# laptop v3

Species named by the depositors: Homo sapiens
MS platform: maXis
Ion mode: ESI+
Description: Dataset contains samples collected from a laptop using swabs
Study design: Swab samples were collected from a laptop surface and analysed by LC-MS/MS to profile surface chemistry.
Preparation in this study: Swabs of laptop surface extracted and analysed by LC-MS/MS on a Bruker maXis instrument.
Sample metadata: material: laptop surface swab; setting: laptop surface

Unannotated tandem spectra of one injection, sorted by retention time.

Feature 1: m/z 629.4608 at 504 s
115.1104, 386 | 173.1583, 999 | 185.1357, 661 | 231.1973, 661 | 232.2042, 402 | 255.1536, 491 | 319.1845, 470 | 324.6589, 338
333.1699, 375 | 347.2198, 349 | 377.2272, 343 | 525.4271, 338 | 545.3649, 386 | 561.4274, 359 | 625.9198, 597 | 626.4372, 602
626.4883, 735 | 627.4557, 819

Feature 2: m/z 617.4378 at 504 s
131.9961, 38 | 173.1430, 38 | 175.1137, 35 | 277.1818, 38 | 303.1526, 38 | 318.1797, 40 | 333.1708, 301 | 335.1805, 74
357.1775, 39 | 409.1377, 67 | 546.0819, 39 | 547.3987, 40 | 563.5057, 47 | 614.4455, 69 | 614.5939, 38 | 615.4176, 119
615.4544, 102 | 617.4397, 999

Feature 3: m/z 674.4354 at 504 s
226.9490, 133 | 265.9661, 83 | 347.2075, 78 | 348.2220, 80 | 377.2276, 92 | 391.2406, 85 | 415.2060, 90 | 417.2246, 134
475.3676, 90 | 537.3931, 84 | 606.4409, 78 | 640.4444, 936 | 640.9471, 999 | 641.4459, 357 | 641.9524, 107 | 671.5013, 210
671.5944, 76 | 672.5045, 276

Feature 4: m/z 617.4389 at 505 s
177.0850, 75 | 186.9653, 72 | 240.9555, 76 | 262.1382, 69 | 308.2009, 69 | 317.1758, 109 | 331.1463, 69 | 333.1685, 129
345.1961, 89 | 359.1986, 69 | 361.2010, 85 | 361.2409, 104 | 461.2636, 87 | 473.3559, 71 | 599.4516, 97 | 614.4486, 97
615.4486, 157 | 617.4376, 999

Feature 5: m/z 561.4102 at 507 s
122.0711, 125 | 158.9600, 135 | 161.1286, 125 | 184.8895, 108 | 189.1277, 121 | 205.2564, 111 | 252.0847, 121 | 302.7924, 118
303.1524, 108 | 303.1923, 207 | 352.2336, 143 | 457.3679, 113 | 517.3832, 111 | 558.4070, 143 | 559.3925, 428 | 559.5135, 116
559.7587, 111 | 561.4117, 999

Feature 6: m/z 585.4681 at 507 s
235.1405, 89 | 264.9337, 84 | 301.1751, 131 | 303.1974, 86 | 305.1687, 98 | 315.1482, 117 | 317.1812, 187 | 318.1841, 82
318.2270, 82 | 343.2338, 82 | 347.2243, 80 | 449.8334, 94 | 526.2867, 91 | 582.3890, 91 | 582.5986, 80 | 582.9055, 96
583.4532, 89 | 585.4695, 999

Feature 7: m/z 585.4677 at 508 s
110.1294, 145 | 189.0839, 145 | 233.1113, 124 | 243.0581, 121 | 262.1315, 124 | 275.1088, 127 | 293.3069, 121 | 301.1771, 211
302.1802, 206 | 317.1731, 350 | 318.1682, 206 | 318.2198, 129 | 331.1837, 129 | 333.2058, 137 | 517.3786, 137 | 581.9171, 124
583.4475, 359 | 585.4675, 999

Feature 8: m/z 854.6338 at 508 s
105.0738, 185 | 158.9635, 327 | 226.9509, 361 | 275.2672, 160 | 358.1663, 176 | 431.2275, 160 | 499.3594, 197 | 573.3983, 170
601.3265, 179 | 605.4106, 157 | 676.9719, 207 | 743.5015, 157 | 763.6006, 170 | 838.0665, 176 | 851.6118, 163 | 852.5673, 210
852.6336, 213 | 854.6336, 999

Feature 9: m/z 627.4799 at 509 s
91.0613, 148 | 97.1037, 145 | 106.0730, 138 | 226.9590, 133 | 237.8009, 175 | 311.2383, 133 | 338.3074, 165 | 345.2000, 551
347.2203, 175 | 358.2303, 148 | 371.2355, 250 | 561.4140, 233 | 624.4700, 168 | 625.4357, 386 | 625.4706, 346 | 625.9274, 210
625.9667, 153 | 627.4758, 999

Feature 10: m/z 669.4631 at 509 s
226.9536, 188 | 265.9668, 79 | 283.2530, 92 | 317.1670, 71 | 345.2485, 89 | 346.2428, 85 | 361.2347, 79 | 365.2270, 78
401.9539, 77 | 415.2136, 135 | 415.2686, 78 | 417.2229, 157 | 648.1349, 71 | 665.4899, 75 | 666.4868, 80 | 666.5438, 92
667.4821, 159 | 669.4649, 999

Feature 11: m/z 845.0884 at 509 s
126.9682, 183 | 190.0531, 160 | 223.0982, 172 | 253.1023, 157 | 265.9722, 261 | 289.3391, 160 | 359.8919, 163 | 361.1682, 166
411.3592, 172 | 469.9258, 223 | 508.9289, 246 | 781.5474, 166 | 822.5709, 280 | 841.5731, 424 | 841.6591, 261 | 842.4520, 220
842.5800, 655 | 845.0766, 999

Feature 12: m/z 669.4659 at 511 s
226.9527, 81 | 233.1189, 28 | 265.9595, 34 | 345.2544, 34 | 361.2379, 40 | 401.2242, 30 | 417.2286, 46 | 625.4833, 22
647.4413, 38 | 666.4213, 24 | 666.5006, 38 | 666.6938, 26 | 667.1272, 27 | 667.4652, 59 | 667.4863, 41 | 667.5012, 60
667.9617, 47 | 669.4642, 999

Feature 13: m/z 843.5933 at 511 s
155.1074, 81 | 226.9504, 114 | 227.9559, 83 | 265.9576, 117 | 294.9347, 111 | 333.2749, 114 | 402.1868, 81 | 421.2306, 84
470.9441, 92 | 587.3376, 104 | 742.7802, 84 | 777.6051, 96 | 840.5536, 117 | 841.5388, 117 | 841.5565, 105 | 841.6028, 239
841.6710, 137 | 843.5914, 999

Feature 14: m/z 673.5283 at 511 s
226.9488, 77 | 317.1680, 84 | 346.2389, 77 | 361.2359, 77 | 375.2128, 81 | 377.1930, 94 | 377.2296, 100 | 391.2860, 81
401.2244, 73 | 415.3128, 107 | 640.9391, 83 | 641.4542, 78 | 669.4702, 332 | 669.9669, 949 | 670.4677, 999 | 670.9645, 288
671.4810, 267 | 673.5192, 214

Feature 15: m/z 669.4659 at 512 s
158.9650, 9 | 226.9542, 15 | 263.0821, 7 | 283.2588, 9 | 312.2937, 10 | 401.2370, 9 | 417.2180, 12 | 463.0499, 8
601.4486, 12 | 662.0960, 9 | 665.4727, 8 | 666.4761, 13 | 666.5063, 11 | 666.7724, 12 | 666.8054, 13 | 667.4579, 28
667.9359, 10 | 669.4661, 999

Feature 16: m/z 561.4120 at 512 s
156.9904, 71 | 163.0729, 87 | 163.1669, 87 | 209.0888, 73 | 226.9525, 73 | 247.0863, 66 | 249.1152, 93 | 261.1464, 106
263.1853, 71 | 279.1540, 65 | 310.3336, 72 | 339.2406, 69 | 361.6520, 69 | 432.2727, 81 | 442.2232, 71 | 480.3029, 71
559.4345, 188 | 561.4102, 999

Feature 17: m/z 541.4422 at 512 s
68.0921, 123 | 120.9902, 115 | 158.9624, 115 | 184.8939, 140 | 205.0797, 115 | 267.1358, 140 | 286.2052, 129 | 293.8792, 118
320.8680, 129 | 385.9474, 115 | 471.3282, 118 | 471.3671, 115 | 487.2838, 129 | 501.8552, 118 | 539.4257, 126 | 539.4608, 187
539.9274, 126 | 541.4419, 999

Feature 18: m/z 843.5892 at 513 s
135.0220, 60 | 158.9624, 57 | 330.2360, 50 | 362.9214, 73 | 411.9805, 57 | 491.2954, 51 | 498.9161, 55 | 505.3852, 59
517.2788, 63 | 585.3710, 52 | 703.5953, 56 | 742.1570, 55 | 809.5685, 66 | 835.9087, 54 | 839.6302, 53 | 840.5596, 57
841.5814, 133 | 843.5922, 999

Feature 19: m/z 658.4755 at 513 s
117.0940, 92 | 173.1574, 137 | 185.1348, 110 | 305.1726, 79 | 317.1714, 145 | 371.2289, 99 | 377.2326, 108 | 387.2084, 78
401.2292, 999 | 402.2325, 236 | 654.9462, 108 | 655.4579, 135 | 655.4684, 96 | 655.4778, 155 | 656.4443, 113 | 656.5055, 90
656.9515, 76 | 658.4689, 464

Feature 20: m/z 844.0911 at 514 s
53.8962, 65 | 197.7872, 50 | 265.9584, 66 | 401.9371, 58 | 503.3178, 62 | 706.3937, 50 | 706.6110, 51 | 757.5771, 57
776.4996, 50 | 777.5956, 53 | 801.8022, 57 | 822.5709, 60 | 840.6693, 51 | 840.7515, 61 | 841.5760, 150 | 842.1859, 52
842.5899, 107 | 844.0914, 999

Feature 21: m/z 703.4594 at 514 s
158.9623, 120 | 226.9515, 433 | 261.1077, 90 | 294.9418, 87 | 362.9220, 85 | 418.2343, 93 | 430.9074, 195 | 566.8923, 91
668.4548, 94 | 669.4664, 999 | 669.9672, 954 | 670.4686, 308 | 671.9714, 114 | 699.4740, 123 | 699.5220, 127 | 701.3737, 85
701.4911, 463 | 701.6107, 92

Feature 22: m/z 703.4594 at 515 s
158.9611, 91 | 226.9535, 296 | 261.1226, 66 | 261.1461, 93 | 265.9663, 98 | 362.9261, 101 | 365.1335, 84 | 417.2267, 79
430.9077, 95 | 498.9108, 73 | 545.4249, 57 | 669.4657, 999 | 669.9694, 743 | 670.4664, 288 | 670.9733, 168 | 699.4988, 56
700.4737, 63 | 701.4968, 280

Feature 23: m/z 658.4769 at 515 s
115.1096, 225 | 117.0915, 235 | 173.1533, 284 | 214.1564, 225 | 231.1949, 225 | 243.1791, 218 | 311.2314, 153 | 317.1698, 249
369.2591, 192 | 371.2380, 167 | 401.2287, 999 | 429.2816, 167 | 487.3343, 145 | 654.9457, 319 | 655.4393, 541 | 655.4892, 261
656.4775, 280 | 658.4678, 372

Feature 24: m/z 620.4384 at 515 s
209.0869, 315 | 215.1828, 124 | 226.9477, 210 | 265.0956, 131 | 291.1620, 141 | 319.1855, 131 | 361.2370, 169 | 461.4256, 162
475.3912, 129 | 582.9059, 126 | 588.3921, 122 | 608.1637, 126 | 617.4506, 508 | 617.9202, 134 | 618.4556, 384 | 618.4780, 210
618.7594, 129 | 620.4465, 999

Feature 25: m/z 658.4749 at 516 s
115.1085, 152 | 173.1524, 312 | 243.1779, 176 | 255.1485, 158 | 361.2375, 173 | 401.2308, 999 | 402.2310, 270 | 403.2460, 190
429.2745, 141 | 495.2720, 218 | 607.3920, 137 | 654.4397, 293 | 654.9432, 343 | 655.4478, 390 | 655.5430, 160 | 656.4645, 220
656.5033, 154 | 658.4737, 490

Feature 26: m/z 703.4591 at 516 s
129.9926, 68 | 158.9680, 46 | 226.9523, 259 | 362.9271, 114 | 363.9238, 43 | 430.9204, 87 | 544.7350, 41 | 641.8427, 41
668.9474, 66 | 669.4669, 999 | 669.9673, 742 | 670.4653, 297 | 670.9735, 144 | 683.2285, 43 | 699.4794, 43 | 700.5452, 45
700.8042, 40 | 701.4960, 372

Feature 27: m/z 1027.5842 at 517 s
163.1544, 43 | 205.0400, 40 | 248.1097, 41 | 249.1037, 40 | 254.9661, 40 | 265.9665, 88 | 267.8288, 43 | 285.1837, 39
341.8648, 56 | 365.1367, 999 | 365.2334, 56 | 366.1376, 184 | 493.2902, 47 | 573.8528, 39 | 685.4355, 156 | 685.5028, 51
686.4445, 105 | 687.4451, 72

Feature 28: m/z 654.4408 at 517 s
173.1521, 278 | 174.1571, 118 | 185.1363, 263 | 214.1578, 271 | 226.9541, 225 | 231.1919, 136 | 239.1261, 111 | 317.1768, 144
385.2292, 130 | 401.2276, 999 | 402.2383, 184 | 411.3569, 154 | 445.3152, 156 | 487.3267, 132 | 651.5032, 729 | 652.0141, 130
652.5098, 594 | 654.4452, 847

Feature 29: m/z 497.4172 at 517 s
108.9556, 100 | 158.9679, 319 | 184.8936, 111 | 200.8699, 86 | 201.0870, 108 | 207.0607, 122 | 226.9542, 62 | 249.1414, 51
251.1196, 113 | 270.2392, 127 | 295.0944, 76 | 303.8072, 108 | 323.1700, 78 | 335.2640, 78 | 373.2325, 73 | 490.4896, 62
494.2756, 57 | 497.4159, 999

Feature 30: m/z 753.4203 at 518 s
158.9576, 146 | 226.9506, 178 | 265.9605, 155 | 473.1599, 181 | 669.9651, 174 | 670.4688, 253 | 685.4345, 722 | 686.4381, 234
693.3506, 189 | 694.3398, 206 | 695.3196, 137 | 709.3787, 492 | 709.4756, 161 | 710.3857, 563 | 711.3835, 999 | 712.3778, 260
713.3829, 142 | 751.5376, 226

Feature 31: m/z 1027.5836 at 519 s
60.9499, 30 | 158.9624, 39 | 166.8994, 29 | 191.0855, 27 | 226.9546, 47 | 243.0998, 33 | 265.9631, 38 | 361.2140, 27
363.2188, 49 | 363.7848, 29 | 365.1363, 999 | 366.1382, 195 | 367.1390, 54 | 371.2990, 41 | 419.2623, 27 | 685.4337, 128
686.4504, 45 | 687.4396, 51

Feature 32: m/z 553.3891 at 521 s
103.0191, 69 | 129.9933, 82 | 185.2102, 69 | 263.1989, 305 | 298.3507, 75 | 312.1912, 82 | 313.1816, 999 | 314.1859, 316
315.1786, 134 | 354.2633, 68 | 371.1227, 72 | 463.2475, 87 | 508.4350, 88 | 550.6190, 160 | 551.4630, 192 | 551.6262, 98
551.7335, 83 | 553.3928, 533

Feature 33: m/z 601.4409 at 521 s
118.8779, 64 | 135.0084, 61 | 145.8296, 61 | 154.0964, 59 | 279.2076, 61 | 305.2024, 74 | 317.1730, 999 | 318.1757, 384
319.1813, 88 | 319.2266, 64 | 343.2820, 69 | 345.2024, 84 | 469.3297, 84 | 583.3433, 63 | 584.4299, 73 | 599.4265, 105
599.5217, 82 | 601.4434, 163

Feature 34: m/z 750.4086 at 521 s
147.1156, 67 | 226.9601, 92 | 387.2068, 62 | 487.1800, 59 | 489.1856, 92 | 565.9206, 62 | 655.3137, 68 | 685.4401, 70
693.3516, 221 | 694.3566, 75 | 695.3472, 151 | 709.3799, 999 | 710.3830, 504 | 711.3766, 455 | 712.3865, 155 | 747.5359, 73
747.5542, 62 | 748.5341, 86

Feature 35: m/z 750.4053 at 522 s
255.1158, 82 | 331.1436, 133 | 387.2023, 107 | 471.1559, 70 | 473.1461, 64 | 487.1905, 89 | 513.3439, 66 | 653.3301, 69
693.3506, 201 | 694.3539, 97 | 695.3454, 109 | 709.3755, 999 | 710.3812, 597 | 711.3835, 726 | 712.3801, 197 | 713.3876, 83
747.5338, 105 | 748.5245, 112

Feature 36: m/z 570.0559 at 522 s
158.9621, 155 | 225.1139, 52 | 226.9502, 306 | 235.0066, 65 | 261.1173, 63 | 261.1604, 53 | 262.1415, 56 | 289.1683, 56
317.1711, 54 | 330.2113, 53 | 362.9219, 111 | 383.3856, 53 | 401.9442, 58 | 426.3936, 54 | 555.9970, 53 | 568.3848, 52
568.4296, 122 | 570.0608, 999

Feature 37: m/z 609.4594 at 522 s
129.9859, 141 | 135.0036, 126 | 159.9747, 126 | 184.8884, 107 | 187.1694, 126 | 200.9433, 136 | 228.2276, 124 | 300.1651, 119
353.0742, 114 | 456.8412, 109 | 544.3873, 126 | 549.3492, 124 | 575.4312, 141 | 576.8918, 119 | 599.8851, 143 | 607.4519, 274
607.9200, 170 | 609.4678, 999

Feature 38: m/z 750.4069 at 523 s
129.9866, 62 | 147.1168, 66 | 319.0345, 64 | 343.2123, 66 | 387.2061, 71 | 654.3176, 77 | 685.4373, 78 | 693.3521, 300
694.3571, 140 | 695.3571, 83 | 709.3804, 999 | 710.3832, 368 | 711.3813, 580 | 712.3772, 215 | 713.3781, 68 | 747.5496, 76
748.0116, 66 | 748.5643, 89

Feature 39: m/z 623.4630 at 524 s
139.0777, 67 | 171.9364, 67 | 172.0694, 68 | 175.1113, 70 | 241.1464, 68 | 291.2029, 68 | 303.1737, 78 | 309.2983, 64
312.3098, 86 | 313.1818, 103 | 317.1752, 75 | 482.3110, 65 | 482.8177, 65 | 611.5139, 79 | 620.4618, 141 | 621.4495, 999
621.9271, 71 | 623.4622, 183

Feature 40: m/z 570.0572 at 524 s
118.0080, 106 | 125.0643, 97 | 158.9633, 166 | 159.9975, 80 | 226.9532, 319 | 269.9520, 100 | 275.1984, 86 | 362.9247, 128
365.1252, 89 | 402.1878, 84 | 421.2643, 82 | 430.9285, 104 | 447.1053, 86 | 501.1483, 86 | 567.3897, 102 | 567.4599, 157
568.3863, 210 | 570.0587, 999

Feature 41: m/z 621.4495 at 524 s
182.9385, 30 | 197.9748, 35 | 211.0937, 62 | 215.0692, 33 | 226.2072, 40 | 283.0219, 31 | 285.0629, 30 | 311.3069, 46
321.1784, 35 | 433.3429, 50 | 464.3738, 32 | 489.0551, 33 | 495.3198, 34 | 618.4641, 56 | 618.7239, 36 | 618.9197, 41
619.4582, 146 | 621.4507, 999

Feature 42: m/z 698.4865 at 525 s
226.9511, 93 | 233.0899, 25 | 277.1711, 25 | 294.9431, 50 | 311.2947, 27 | 362.9249, 51 | 417.2281, 47 | 418.2265, 39
430.9158, 37 | 443.2295, 26 | 588.8701, 29 | 629.4655, 26 | 631.9664, 28 | 695.2070, 25 | 695.4672, 35 | 695.5349, 57
696.4717, 125 | 698.4871, 999

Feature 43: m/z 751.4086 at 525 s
164.9220, 80 | 226.9517, 100 | 331.1423, 91 | 387.2075, 146 | 643.4358, 78 | 653.3132, 80 | 693.3539, 190 | 694.3585, 87
695.3513, 105 | 696.3491, 84 | 709.3793, 999 | 710.3856, 500 | 711.3833, 538 | 712.3793, 224 | 713.3818, 148 | 747.5588, 93
748.5153, 139 | 749.5609, 124

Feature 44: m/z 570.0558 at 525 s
158.9125, 96 | 168.1142, 95 | 175.1111, 110 | 175.1400, 85 | 177.0823, 100 | 191.1020, 120 | 213.1226, 93 | 226.9547, 199
227.9582, 147 | 263.1792, 100 | 267.1492, 95 | 287.1603, 95 | 299.2321, 108 | 504.9032, 93 | 562.9583, 98 | 566.4495, 93
567.4451, 120 | 570.0610, 999

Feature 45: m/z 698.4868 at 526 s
158.9630, 13 | 226.9500, 81 | 317.1708, 13 | 362.9236, 21 | 365.1332, 16 | 417.2262, 17 | 430.9105, 26 | 623.7545, 14
632.4861, 19 | 635.4631, 13 | 667.9736, 13 | 676.7809, 15 | 692.0864, 14 | 694.9457, 13 | 695.4986, 19 | 695.9799, 15
696.2332, 15 | 698.4861, 999

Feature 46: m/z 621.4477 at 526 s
142.9501, 82 | 161.1319, 82 | 185.0938, 99 | 211.0947, 195 | 217.0802, 94 | 246.1466, 89 | 302.1631, 79 | 361.2305, 102
362.2421, 81 | 371.9619, 84 | 399.2097, 81 | 433.3386, 176 | 526.5333, 82 | 588.6575, 82 | 617.9167, 96 | 618.5555, 92
619.4624, 289 | 621.4501, 999

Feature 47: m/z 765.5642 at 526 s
147.1219, 143 | 193.1278, 146 | 219.0624, 168 | 226.9532, 517 | 287.1516, 143 | 400.2156, 168 | 482.2981, 206 | 497.3885, 171
513.3451, 146 | 602.5155, 160 | 698.4697, 152 | 698.9930, 187 | 747.5406, 152 | 761.5558, 206 | 762.5256, 225 | 763.5390, 206
764.0206, 254 | 765.5647, 999

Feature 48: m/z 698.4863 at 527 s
158.9677, 9 | 226.9525, 35 | 311.2935, 8 | 362.9304, 8 | 403.2464, 8 | 415.2116, 12 | 417.2303, 13 | 430.9116, 11
631.4839, 9 | 632.4915, 11 | 691.6023, 7 | 695.4877, 13 | 695.5150, 7 | 695.5262, 8 | 695.9779, 9 | 696.4752, 16
696.6695, 8 | 698.4880, 999

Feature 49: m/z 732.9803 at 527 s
226.9559, 132 | 236.0106, 77 | 237.1392, 75 | 265.9630, 100 | 325.2146, 87 | 686.4743, 121 | 697.4687, 92 | 698.4850, 999
698.6092, 115 | 698.9870, 817 | 699.4869, 346 | 699.5880, 90 | 699.9915, 214 | 714.0050, 70 | 729.5335, 201 | 730.4908, 88
730.5317, 178 | 730.5783, 152

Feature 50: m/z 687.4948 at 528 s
173.1501, 130 | 214.1523, 149 | 243.1656, 90 | 401.2266, 209 | 402.2439, 96 | 405.2365, 102 | 429.2893, 128 | 521.3445, 90
620.5244, 120 | 621.4177, 87 | 627.4753, 88 | 683.4653, 99 | 683.9658, 200 | 684.4598, 120 | 684.9683, 91 | 685.4365, 999
685.5037, 538 | 685.9541, 113

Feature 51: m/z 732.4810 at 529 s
158.9653, 64 | 226.9531, 85 | 239.0942, 45 | 361.2312, 57 | 430.9178, 95 | 447.2705, 93 | 661.5379, 60 | 698.4900, 999
698.9914, 632 | 699.4890, 450 | 699.9897, 210 | 703.0142, 48 | 721.0584, 60 | 729.5258, 209 | 729.9863, 104 | 730.1871, 56
730.5221, 82 | 730.5414, 65

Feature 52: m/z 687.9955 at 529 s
109.0679, 175 | 173.1577, 420 | 185.1359, 361 | 226.9534, 189 | 271.9265, 170 | 401.2329, 361 | 403.2468, 313 | 415.2737, 170
468.0885, 167 | 628.4976, 191 | 661.4685, 316 | 683.9561, 319 | 684.4703, 213 | 684.9854, 274 | 685.4421, 922 | 685.5025, 872
686.1425, 518 | 686.4819, 999

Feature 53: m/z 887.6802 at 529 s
105.0679, 104 | 158.9641, 165 | 164.9196, 112 | 226.9506, 89 | 249.1147, 68 | 421.2276, 68 | 545.3507, 68 | 546.4097, 67
570.1346, 68 | 602.4308, 98 | 617.4031, 77 | 631.4237, 99 | 812.0168, 69 | 824.5828, 74 | 883.5997, 111 | 884.6733, 83
885.6689, 111 | 887.6789, 999

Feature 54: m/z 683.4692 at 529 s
164.9194, 166 | 173.1505, 239 | 271.9182, 192 | 330.2420, 141 | 401.2303, 403 | 402.2287, 130 | 417.2374, 137 | 545.4104, 124
617.4183, 130 | 621.3738, 164 | 646.9979, 128 | 677.5012, 139 | 679.5209, 175 | 680.9954, 192 | 681.3577, 128 | 681.5341, 290
681.5633, 444 | 683.4717, 999

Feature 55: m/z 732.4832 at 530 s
216.9270, 55 | 226.9531, 80 | 265.9622, 78 | 362.9340, 95 | 419.2272, 81 | 445.2532, 45 | 447.2782, 49 | 667.4810, 44
698.2382, 56 | 698.4871, 999 | 698.9892, 536 | 699.4895, 399 | 699.9926, 115 | 728.5263, 52 | 728.9880, 41 | 729.5215, 109
729.5927, 48 | 730.5321, 91

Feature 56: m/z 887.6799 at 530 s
107.9719, 84 | 164.9216, 95 | 186.1045, 68 | 226.9495, 77 | 311.2703, 73 | 345.2008, 71 | 410.8922, 79 | 491.3625, 81
541.3526, 73 | 544.3735, 113 | 602.4390, 68 | 629.4032, 88 | 631.4150, 116 | 883.6187, 125 | 884.6469, 84 | 885.5927, 129
885.6546, 122 | 887.6771, 999

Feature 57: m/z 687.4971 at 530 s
173.1515, 188 | 204.9109, 141 | 231.1980, 245 | 231.2266, 146 | 243.1763, 195 | 377.2324, 195 | 401.2267, 371 | 404.2529, 143
485.3508, 216 | 599.3396, 165 | 617.4570, 143 | 683.4672, 212 | 683.9642, 437 | 684.4815, 409 | 685.0027, 146 | 685.4361, 999
685.4999, 790 | 687.5071, 513

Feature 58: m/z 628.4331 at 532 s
218.9296, 110 | 226.2038, 95 | 265.9637, 104 | 313.1459, 110 | 315.1585, 136 | 345.1944, 197 | 346.2141, 108 | 347.2223, 233
365.1318, 136 | 365.2268, 106 | 571.0592, 110 | 571.3681, 118 | 609.4233, 99 | 625.4374, 136 | 626.4402, 131 | 626.4757, 99
626.5260, 97 | 628.4340, 999

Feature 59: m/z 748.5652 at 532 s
216.9188, 169 | 226.9474, 282 | 271.9808, 201 | 283.1819, 191 | 364.9266, 198 | 609.3503, 175 | 611.4581, 246 | 647.0819, 195
709.3792, 999 | 710.3759, 597 | 711.3802, 976 | 724.8133, 178 | 735.5190, 185 | 744.5421, 363 | 745.5384, 380 | 746.5475, 707
747.0349, 282 | 748.5624, 606

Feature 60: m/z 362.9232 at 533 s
105.0299, 477 | 123.0770, 420 | 136.8954, 534 | 157.1049, 522 | 158.9653, 999 | 163.0753, 454 | 166.0728, 511 | 221.1064, 488
221.7840, 624 | 226.9485, 658 | 243.0990, 477 | 303.2281, 443 | 309.1155, 488 | 350.0754, 443 | 356.9888, 522 | 360.2424, 534
361.1824, 443 | 361.2774, 443

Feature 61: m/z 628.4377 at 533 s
226.9512, 147 | 289.1595, 106 | 300.8331, 100 | 315.1575, 115 | 317.1735, 179 | 319.1799, 149 | 341.2115, 109 | 345.2127, 141
347.2134, 175 | 373.2293, 100 | 473.9780, 128 | 563.4395, 143 | 624.9160, 147 | 625.4282, 230 | 625.4693, 336 | 625.6169, 104
626.4082, 202 | 628.4355, 999

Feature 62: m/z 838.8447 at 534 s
158.9654, 208 | 226.9519, 999 | 265.9579, 313 | 362.9253, 607 | 429.2758, 187 | 430.9137, 615 | 430.9957, 180 | 498.9066, 560
566.8867, 413 | 634.8734, 248 | 694.4307, 187 | 698.4769, 201 | 698.9921, 385 | 699.9741, 194 | 767.5718, 219 | 820.7983, 248
835.9597, 201 | 836.6602, 208

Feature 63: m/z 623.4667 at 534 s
107.8438, 158 | 145.1035, 215 | 157.1029, 164 | 171.1158, 181 | 193.1969, 166 | 211.0955, 953 | 212.0998, 212 | 215.0925, 178
255.2076, 215 | 340.3481, 169 | 395.3687, 525 | 396.3709, 201 | 485.3562, 172 | 567.4495, 190 | 619.4723, 264 | 620.4017, 164
621.4554, 195 | 623.4681, 999

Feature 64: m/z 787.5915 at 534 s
158.9648, 108 | 164.9194, 96 | 216.9220, 134 | 234.9043, 122 | 261.1732, 93 | 265.9572, 141 | 363.1781, 127 | 414.2687, 96
501.2834, 108 | 501.3926, 101 | 502.2952, 98 | 531.3531, 119 | 531.3693, 96 | 727.5117, 103 | 783.5474, 95 | 784.5957, 100
785.5640, 177 | 787.5880, 999

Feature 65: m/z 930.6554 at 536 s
87.0049, 146 | 226.9503, 164 | 362.9305, 210 | 365.1368, 134 | 390.2651, 164 | 498.9112, 187 | 551.4435, 134 | 585.4463, 158
589.4832, 184 | 679.8836, 134 | 698.9097, 152 | 704.5251, 143 | 725.2877, 140 | 927.6478, 430 | 927.7165, 166 | 928.6402, 380
928.7006, 345 | 930.6501, 999

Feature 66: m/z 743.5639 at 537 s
129.9852, 169 | 158.9644, 173 | 226.9532, 457 | 233.1200, 244 | 265.9618, 262 | 267.9718, 191 | 362.9240, 231 | 404.2473, 169
430.9123, 146 | 607.4898, 198 | 635.7606, 140 | 673.4734, 173 | 678.4523, 164 | 724.8298, 138 | 725.8438, 164 | 740.4949, 218
741.5410, 389 | 743.5658, 999

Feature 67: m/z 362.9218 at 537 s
55.0380, 329 | 84.9672, 316 | 93.9859, 329 | 151.0332, 335 | 158.9609, 577 | 163.0780, 267 | 226.9503, 999 | 227.1620, 223
243.0999, 236 | 249.1171, 304 | 249.1443, 248 | 297.1611, 236 | 305.2159, 360 | 315.1622, 267 | 317.1812, 230 | 361.2010, 509
361.2287, 428 | 361.2639, 509

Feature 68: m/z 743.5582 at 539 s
82.0398, 150 | 115.9302, 160 | 158.9642, 188 | 226.9568, 168 | 265.9627, 230 | 265.9850, 230 | 273.1989, 143 | 295.0189, 150
385.2054, 148 | 474.3031, 140 | 485.2892, 523 | 486.2932, 213 | 598.1611, 160 | 711.4873, 155 | 740.6679, 143 | 741.5168, 278
741.5567, 198 | 743.5593, 999

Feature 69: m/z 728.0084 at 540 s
262.2526, 169 | 263.2497, 73 | 661.4687, 64 | 685.4234, 151 | 686.4236, 74 | 686.4579, 77 | 690.4647, 73 | 698.4865, 109
698.9906, 83 | 705.4725, 85 | 724.5630, 118 | 724.8331, 74 | 725.1702, 151 | 725.5018, 236 | 725.8410, 83 | 725.9059, 98
726.5026, 321 | 728.0070, 999

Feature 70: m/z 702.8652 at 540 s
158.9630, 180 | 177.0953, 162 | 226.9502, 999 | 227.0001, 175 | 265.9734, 150 | 294.9412, 332 | 345.2420, 180 | 361.9264, 145
362.9279, 410 | 430.9146, 445 | 443.2691, 175 | 475.3083, 160 | 498.8880, 227 | 663.4387, 145 | 698.9831, 784 | 699.5292, 959
699.9851, 240 | 700.5312, 827

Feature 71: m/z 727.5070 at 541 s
216.9231, 18 | 226.9489, 19 | 639.7930, 16 | 660.4833, 19 | 661.5126, 20 | 685.4350, 31 | 686.4321, 24 | 698.5086, 25
713.4830, 16 | 723.5899, 32 | 724.5620, 26 | 724.8325, 48 | 725.1693, 59 | 725.5051, 28 | 725.5668, 39 | 725.8350, 36
725.9903, 17 | 727.5065, 999

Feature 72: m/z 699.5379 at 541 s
158.9624, 217 | 226.9519, 524 | 265.9651, 118 | 295.9623, 112 | 311.3082, 189 | 356.7748, 120 | 362.9183, 110 | 401.2320, 187
402.2253, 110 | 404.2511, 110 | 415.2238, 110 | 417.2244, 290 | 419.2630, 112 | 624.4193, 118 | 662.4642, 116 | 665.4926, 108
697.5468, 175 | 699.5403, 999

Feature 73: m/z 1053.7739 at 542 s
189.0454, 217 | 226.9531, 999 | 243.9361, 187 | 265.9605, 213 | 276.9521, 194 | 277.1872, 240 | 309.2488, 213 | 333.9555, 175
339.0500, 179 | 361.1453, 187 | 362.9275, 252 | 430.9084, 267 | 499.9190, 183 | 689.4826, 206 | 692.8337, 187 | 1003.9572, 187
1050.7065, 233 | 1051.7618, 206

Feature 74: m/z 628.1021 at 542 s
173.1558, 185 | 216.9242, 450 | 305.1288, 182 | 315.1522, 160 | 317.1706, 348 | 345.2071, 204 | 345.2421, 309 | 371.2317, 294
375.2451, 249 | 444.3206, 179 | 475.3907, 169 | 586.4394, 179 | 623.5053, 278 | 624.9331, 220 | 625.4708, 182 | 625.5060, 230
625.6430, 294 | 628.1005, 999
